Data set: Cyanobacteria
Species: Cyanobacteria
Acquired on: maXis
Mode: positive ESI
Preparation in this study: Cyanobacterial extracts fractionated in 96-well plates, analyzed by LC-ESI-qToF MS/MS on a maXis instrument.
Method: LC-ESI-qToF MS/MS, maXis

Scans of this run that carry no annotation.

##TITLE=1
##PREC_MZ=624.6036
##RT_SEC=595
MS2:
(622.296, 100.0)
(621.458, 11.3)
(606.489, 17.4)
(595.150, 14.9)
(589.325, 14.2)
(588.312, 19.0)
(587.650, 11.3)
(587.318, 20.2)
(586.319, 40.5)
(582.611, 11.3)
(556.185, 12.3)
(553.247, 11.8)
(360.017, 12.5)
(348.312, 11.1)
(311.281, 21.7)
(257.139, 12.3)
(235.127, 13.5)
(156.055, 12.1)
(151.106, 12.5)
(139.152, 13.0)
(133.066, 13.5)
(119.086, 13.5)

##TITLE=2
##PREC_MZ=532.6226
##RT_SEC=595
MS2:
(530.896, 35.4)
(530.382, 53.5)
(529.952, 28.5)
(529.409, 35.4)
(529.322, 36.1)
(521.382, 100.0)
(493.167, 27.8)
(481.418, 27.8)
(455.401, 28.5)
(409.102, 29.9)
(373.214, 39.6)
(320.041, 33.3)
(309.151, 29.9)
(297.123, 27.8)
(264.261, 27.1)
(263.127, 31.2)
(259.906, 28.5)
(252.258, 31.2)
(233.173, 28.5)
(182.119, 34.7)
(142.934, 35.4)
(141.060, 28.5)

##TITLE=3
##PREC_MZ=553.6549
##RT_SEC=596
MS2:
(552.098, 65.0)
(552.026, 54.6)
(551.897, 46.4)
(551.825, 68.0)
(551.407, 62.9)
(551.351, 100.0)
(550.632, 74.2)
(543.372, 58.8)
(538.704, 50.5)
(534.735, 55.7)
(488.930, 66.0)
(462.306, 47.4)
(418.109, 50.5)
(351.289, 46.4)
(299.264, 61.9)
(286.249, 56.7)
(285.247, 87.7)
(243.180, 53.6)
(220.985, 46.4)
(177.007, 55.7)
(175.995, 55.7)
(151.143, 46.4)

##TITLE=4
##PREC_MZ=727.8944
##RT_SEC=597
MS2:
(725.623, 40.1)
(724.453, 68.2)
(633.448, 42.4)
(591.364, 40.9)
(563.471, 100.0)
(445.216, 37.1)
(402.328, 36.4)
(390.336, 40.9)
(345.155, 46.2)
(335.261, 38.6)
(313.275, 38.6)
(297.003, 36.4)
(285.243, 59.8)
(261.214, 58.3)
(227.207, 37.1)
(177.126, 56.0)
(174.013, 37.9)
(166.988, 37.1)
(161.128, 37.1)
(143.039, 37.1)
(121.100, 37.9)
(111.088, 42.4)

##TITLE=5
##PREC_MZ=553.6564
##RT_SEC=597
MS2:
(552.091, 60.8)
(551.831, 64.9)
(551.682, 73.0)
(551.343, 100.0)
(542.920, 59.5)
(536.203, 69.0)
(532.519, 75.7)
(493.542, 56.8)
(471.476, 59.5)
(412.014, 96.0)
(406.096, 56.8)
(393.134, 74.4)
(376.105, 77.1)
(309.675, 56.8)
(297.280, 58.1)
(269.246, 60.8)
(265.038, 66.3)
(225.121, 59.5)
(151.108, 83.8)
(144.101, 58.1)
(142.935, 89.2)
(137.093, 71.7)

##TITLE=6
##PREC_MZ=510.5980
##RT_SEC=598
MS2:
(508.580, 100.0)
(508.374, 17.3)
(507.321, 8.3)
(507.270, 9.8)
(499.835, 10.3)
(499.353, 9.0)
(491.363, 9.2)
(473.172, 8.3)
(470.285, 7.8)
(469.361, 9.4)
(458.447, 9.0)
(453.814, 8.9)
(341.347, 8.0)
(238.904, 7.6)
(221.136, 9.0)
(211.112, 8.0)
(188.101, 8.1)
(176.003, 7.6)
(175.009, 7.6)
(166.097, 8.3)
(109.116, 7.8)
(109.097, 7.6)

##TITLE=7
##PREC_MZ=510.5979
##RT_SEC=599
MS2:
(508.583, 100.0)
(508.409, 8.5)
(507.877, 7.4)
(507.207, 10.6)
(500.354, 12.1)
(499.360, 17.0)
(492.548, 7.0)
(492.468, 9.0)
(480.323, 7.2)
(471.790, 7.8)
(463.762, 7.3)
(441.434, 10.1)
(440.056, 6.8)
(373.214, 6.9)
(362.873, 7.7)
(336.263, 6.8)
(324.105, 7.0)
(310.840, 7.7)
(267.171, 6.8)
(241.139, 8.1)
(232.135, 9.0)
(207.100, 7.4)

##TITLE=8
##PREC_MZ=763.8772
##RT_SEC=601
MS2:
(761.449, 18.5)
(761.224, 19.9)
(760.542, 17.1)
(760.464, 19.2)
(664.368, 16.7)
(564.517, 13.7)
(537.188, 19.9)
(536.289, 13.2)
(535.287, 56.0)
(522.599, 16.0)
(471.286, 13.4)
(470.277, 28.5)
(469.277, 100.0)
(452.251, 16.7)
(318.212, 16.0)
(317.204, 52.6)
(311.249, 17.6)
(285.242, 25.2)
(220.062, 25.0)
(211.201, 18.3)
(159.079, 13.4)
(99.099, 13.2)

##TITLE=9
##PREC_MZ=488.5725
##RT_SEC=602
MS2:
(486.289, 42.1)
(485.300, 70.2)
(477.850, 43.0)
(453.301, 40.3)
(433.437, 57.0)
(422.138, 48.2)
(407.388, 50.0)
(393.399, 100.0)
(377.368, 43.0)
(351.191, 49.1)
(320.190, 57.0)
(311.211, 41.2)
(302.134, 53.5)
(301.215, 48.2)
(289.154, 50.0)
(265.118, 43.0)
(246.086, 50.8)
(200.959, 40.3)
(177.118, 48.2)
(170.194, 57.9)
(141.048, 43.8)
(137.134, 40.3)

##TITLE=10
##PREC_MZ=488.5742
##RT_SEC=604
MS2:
(486.468, 67.2)
(485.378, 62.3)
(478.331, 62.3)
(477.866, 78.7)
(474.344, 88.5)
(473.378, 59.0)
(432.428, 73.8)
(409.677, 88.5)
(356.912, 72.1)
(351.195, 78.7)
(333.198, 100.0)
(320.190, 57.4)
(262.126, 82.0)
(244.238, 68.9)
(227.963, 57.4)
(208.147, 75.4)
(207.172, 88.5)
(186.060, 72.1)
(168.149, 78.7)
(139.150, 80.3)
(114.093, 86.9)
(110.080, 57.4)

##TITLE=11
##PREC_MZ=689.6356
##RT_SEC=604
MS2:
(686.298, 6.4)
(685.449, 8.8)
(646.299, 6.6)
(645.299, 10.3)
(617.260, 7.2)
(616.263, 8.7)
(599.267, 6.7)
(571.270, 24.5)
(551.288, 13.1)
(550.290, 27.6)
(549.284, 100.0)
(543.274, 9.9)
(528.504, 6.5)
(521.292, 9.6)
(457.242, 6.1)
(433.203, 6.1)
(421.236, 6.5)
(386.358, 6.5)
(192.139, 6.3)
(175.009, 6.3)
(163.110, 6.3)
(150.094, 6.5)

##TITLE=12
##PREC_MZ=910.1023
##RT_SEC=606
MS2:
(908.309, 83.3)
(907.359, 85.6)
(907.296, 91.2)
(907.234, 78.9)
(906.815, 81.1)
(906.521, 67.8)
(906.425, 60.0)
(906.258, 100.0)
(714.822, 93.4)
(711.272, 61.1)
(637.236, 71.1)
(627.200, 65.6)
(605.221, 56.7)
(603.265, 64.5)
(469.177, 57.8)
(464.744, 58.9)
(452.379, 65.6)
(430.914, 75.6)
(424.911, 57.8)
(226.948, 65.6)
(164.935, 61.1)
(147.110, 56.7)

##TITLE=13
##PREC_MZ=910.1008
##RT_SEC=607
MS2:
(908.383, 68.2)
(908.293, 48.2)
(907.311, 46.3)
(907.268, 61.8)
(906.526, 47.3)
(906.333, 53.6)
(889.546, 48.2)
(840.637, 46.3)
(703.879, 45.5)
(638.236, 60.9)
(637.412, 45.5)
(575.000, 50.9)
(560.097, 47.3)
(550.167, 45.5)
(504.982, 48.2)
(439.155, 44.5)
(362.930, 100.0)
(320.159, 44.5)
(269.080, 48.2)
(247.130, 70.9)
(226.954, 82.7)
(145.077, 62.7)

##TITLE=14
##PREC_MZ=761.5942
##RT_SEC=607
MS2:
(758.411, 23.7)
(758.339, 26.4)
(691.162, 18.6)
(601.437, 25.8)
(537.184, 31.9)
(535.288, 45.8)
(535.164, 24.1)
(524.246, 18.6)
(522.592, 23.7)
(521.580, 20.0)
(501.207, 23.0)
(492.898, 20.3)
(476.441, 19.0)
(470.282, 39.3)
(469.276, 100.0)
(443.795, 21.0)
(318.206, 18.3)
(317.208, 36.3)
(278.218, 18.3)
(226.954, 18.3)
(202.078, 19.0)
(190.079, 20.0)

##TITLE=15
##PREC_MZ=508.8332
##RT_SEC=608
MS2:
(507.247, 78.0)
(506.563, 100.0)
(492.557, 71.2)
(492.226, 86.5)
(489.198, 96.7)
(465.346, 72.9)
(463.792, 81.4)
(441.421, 79.7)
(441.300, 69.5)
(434.239, 69.5)
(429.831, 72.9)
(426.389, 67.8)
(414.375, 78.0)
(358.173, 74.6)
(270.318, 74.6)
(266.212, 74.6)
(256.288, 66.1)
(256.256, 83.1)
(240.133, 79.7)
(153.126, 79.7)
(137.066, 67.8)
(95.092, 76.3)

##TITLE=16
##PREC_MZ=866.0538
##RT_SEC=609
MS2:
(864.329, 70.7)
(863.402, 79.3)
(863.347, 94.0)
(863.261, 100.0)
(862.483, 81.7)
(822.470, 62.2)
(748.332, 58.6)
(727.244, 56.1)
(616.408, 57.3)
(615.742, 56.1)
(529.370, 79.3)
(521.210, 59.8)
(520.149, 61.0)
(486.118, 68.3)
(446.133, 56.1)
(308.892, 73.2)
(265.975, 57.3)
(234.033, 61.0)
(220.181, 65.9)
(181.172, 57.3)
(173.132, 59.8)
(158.963, 58.6)

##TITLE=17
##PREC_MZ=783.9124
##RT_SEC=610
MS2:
(781.508, 100.0)
(780.504, 23.0)
(765.516, 31.7)
(693.413, 33.8)
(611.373, 25.1)
(598.358, 37.0)
(597.360, 25.1)
(587.476, 24.7)
(569.337, 42.8)
(543.300, 23.5)
(542.296, 49.8)
(541.298, 92.2)
(482.388, 28.8)
(471.224, 37.9)
(469.281, 27.2)
(450.159, 23.0)
(430.169, 28.8)
(413.208, 28.0)
(316.106, 29.2)
(301.086, 40.8)
(209.198, 34.6)
(192.098, 24.3)

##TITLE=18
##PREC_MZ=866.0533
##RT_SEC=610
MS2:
(864.278, 53.3)
(863.337, 53.3)
(863.174, 77.2)
(786.857, 54.4)
(728.779, 84.8)
(701.594, 53.3)
(693.412, 52.2)
(661.287, 56.5)
(610.357, 53.3)
(566.883, 62.0)
(493.286, 81.5)
(458.191, 52.2)
(379.118, 52.2)
(376.222, 59.8)
(334.180, 65.2)
(320.858, 94.6)
(311.222, 51.1)
(297.120, 70.7)
(251.014, 59.8)
(242.079, 53.3)
(226.942, 100.0)
(226.219, 60.9)

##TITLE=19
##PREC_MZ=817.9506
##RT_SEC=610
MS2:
(816.410, 60.4)
(815.512, 71.3)
(815.397, 50.5)
(737.356, 86.1)
(733.444, 53.5)
(645.181, 58.4)
(539.342, 89.1)
(537.305, 64.3)
(535.177, 49.5)
(530.208, 52.5)
(522.307, 64.3)
(521.307, 62.4)
(440.218, 55.4)
(427.162, 52.5)
(390.232, 59.4)
(288.269, 53.5)
(226.950, 100.0)
(209.214, 50.5)
(199.130, 54.4)
(193.098, 49.5)
(147.119, 62.4)
(133.087, 50.5)

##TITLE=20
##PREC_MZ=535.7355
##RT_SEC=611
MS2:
(533.443, 34.4)
(533.323, 31.8)
(532.851, 54.8)
(532.474, 34.4)
(532.353, 42.0)
(519.502, 35.7)
(518.493, 100.0)
(499.706, 32.5)
(488.811, 31.8)
(471.811, 34.4)
(468.276, 33.7)
(458.191, 36.3)
(453.788, 51.0)
(400.813, 33.1)
(397.712, 36.3)
(373.340, 33.7)
(312.719, 32.5)
(264.264, 84.7)
(221.180, 45.2)
(197.089, 31.8)
(142.936, 49.0)
(107.088, 35.7)

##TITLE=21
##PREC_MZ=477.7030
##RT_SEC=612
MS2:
(475.376, 100.0)
(475.330, 85.9)
(475.286, 45.7)
(462.361, 45.7)
(461.455, 43.5)
(448.767, 45.7)
(434.733, 41.3)
(413.261, 42.4)
(408.056, 41.3)
(343.069, 51.1)
(337.008, 57.6)
(331.138, 44.6)
(313.282, 38.0)
(247.211, 40.2)
(247.074, 39.1)
(191.930, 47.8)
(189.156, 55.4)
(93.068, 46.7)

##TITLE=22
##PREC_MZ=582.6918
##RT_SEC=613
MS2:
(580.670, 70.4)
(580.635, 95.8)
(580.424, 73.2)
(579.504, 88.7)
(554.378, 59.1)
(499.865, 63.4)
(492.543, 60.5)
(483.768, 69.0)
(481.211, 66.2)
(480.230, 69.0)
(447.889, 60.5)
(424.381, 57.7)
(386.694, 64.8)
(310.277, 73.2)
(300.300, 59.1)
(298.317, 64.8)
(279.109, 59.1)
(266.098, 63.4)
(236.089, 59.1)
(226.947, 100.0)
(224.083, 61.9)
(173.098, 60.5)

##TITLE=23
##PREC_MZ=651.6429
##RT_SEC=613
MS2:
(635.286, 39.9)
(633.299, 70.6)
(588.254, 39.2)
(587.262, 53.6)
(567.384, 37.3)
(567.291, 39.9)
(566.287, 52.9)
(560.271, 100.0)
(559.267, 83.0)
(551.264, 43.2)
(549.282, 40.5)
(478.230, 39.2)
(459.234, 50.3)
(441.148, 42.5)
(421.239, 43.2)
(346.345, 73.2)
(333.197, 39.2)
(226.949, 59.5)
(177.160, 36.0)
(174.953, 51.0)
(134.975, 67.4)
(115.008, 36.0)

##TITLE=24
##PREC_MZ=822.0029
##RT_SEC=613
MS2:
(820.471, 100.0)
(819.499, 72.9)
(819.304, 78.3)
(818.393, 86.5)
(817.542, 74.3)
(778.322, 77.0)
(731.392, 79.7)
(717.818, 68.9)
(494.572, 89.2)
(492.415, 75.7)
(418.145, 66.2)
(380.078, 70.3)
(341.107, 85.1)
(318.884, 67.5)
(303.224, 71.6)
(218.948, 66.2)
(210.222, 71.6)
(209.199, 67.5)
(155.139, 66.2)
(150.100, 68.9)
(141.048, 71.6)
(139.023, 75.7)

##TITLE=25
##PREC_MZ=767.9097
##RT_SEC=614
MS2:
(766.388, 23.3)
(765.508, 100.0)
(765.408, 23.0)
(765.242, 27.7)
(764.492, 86.4)
(764.382, 19.8)
(749.540, 19.2)
(588.462, 20.4)
(587.466, 30.8)
(566.888, 21.4)
(547.423, 23.0)
(539.313, 23.9)
(507.397, 25.5)
(498.897, 28.3)
(469.279, 71.7)
(430.911, 23.6)
(314.271, 21.1)
(313.267, 89.0)
(293.879, 19.2)
(226.949, 72.3)
(226.286, 20.4)
(143.042, 21.1)

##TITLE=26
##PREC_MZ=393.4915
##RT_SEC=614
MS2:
(391.161, 78.6)
(383.242, 71.4)
(360.956, 75.0)
(339.799, 71.4)
(331.887, 69.6)
(322.346, 48.2)
(281.172, 89.3)
(279.272, 66.0)
(279.125, 64.3)
(263.229, 85.7)
(237.107, 71.4)
(226.954, 64.3)
(184.070, 100.0)
(182.894, 73.2)
(172.088, 75.0)
(165.154, 75.0)
(149.024, 71.4)
(144.074, 89.3)
(139.030, 64.3)
(109.100, 76.8)

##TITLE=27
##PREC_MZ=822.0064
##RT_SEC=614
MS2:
(820.505, 72.3)
(820.435, 67.5)
(820.310, 62.6)
(820.243, 67.5)
(820.009, 61.4)
(819.546, 77.1)
(818.642, 83.1)
(818.528, 61.4)
(818.480, 78.3)
(818.050, 63.8)
(637.499, 66.3)
(551.378, 60.2)
(494.569, 68.7)
(466.143, 69.9)
(362.920, 96.4)
(235.132, 63.8)
(226.943, 100.0)
(226.092, 59.0)
(210.063, 61.4)
(192.070, 60.2)
(189.029, 65.1)
(143.044, 65.1)

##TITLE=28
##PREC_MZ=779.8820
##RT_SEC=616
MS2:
(777.568, 8.1)
(681.421, 2.7)
(414.266, 9.8)
(413.264, 41.2)
(394.299, 16.1)
(393.296, 100.0)
(301.137, 2.8)

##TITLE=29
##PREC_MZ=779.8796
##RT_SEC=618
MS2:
(777.569, 19.4)
(693.426, 3.1)
(653.396, 6.3)
(569.325, 6.8)
(555.303, 3.1)
(541.294, 4.6)
(480.387, 3.5)
(474.393, 4.0)
(470.277, 3.7)
(469.279, 10.0)
(422.375, 3.0)
(414.271, 13.2)
(413.265, 44.4)
(394.301, 15.3)
(393.296, 100.0)
(385.178, 3.0)
(333.208, 3.5)
(315.106, 5.5)
(301.139, 7.0)
(301.082, 7.0)
(226.951, 4.4)
(155.102, 3.2)

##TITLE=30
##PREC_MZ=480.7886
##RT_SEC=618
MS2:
(473.902, 13.3)
(464.442, 12.2)
(463.401, 10.7)
(460.382, 11.3)
(421.370, 13.3)
(414.263, 49.2)
(413.262, 100.0)
(404.214, 11.9)
(372.905, 12.2)
(280.911, 13.6)
(276.946, 11.9)
(270.318, 10.7)
(259.130, 11.6)
(243.943, 14.7)
(242.286, 10.2)
(226.949, 10.5)
(190.015, 10.5)
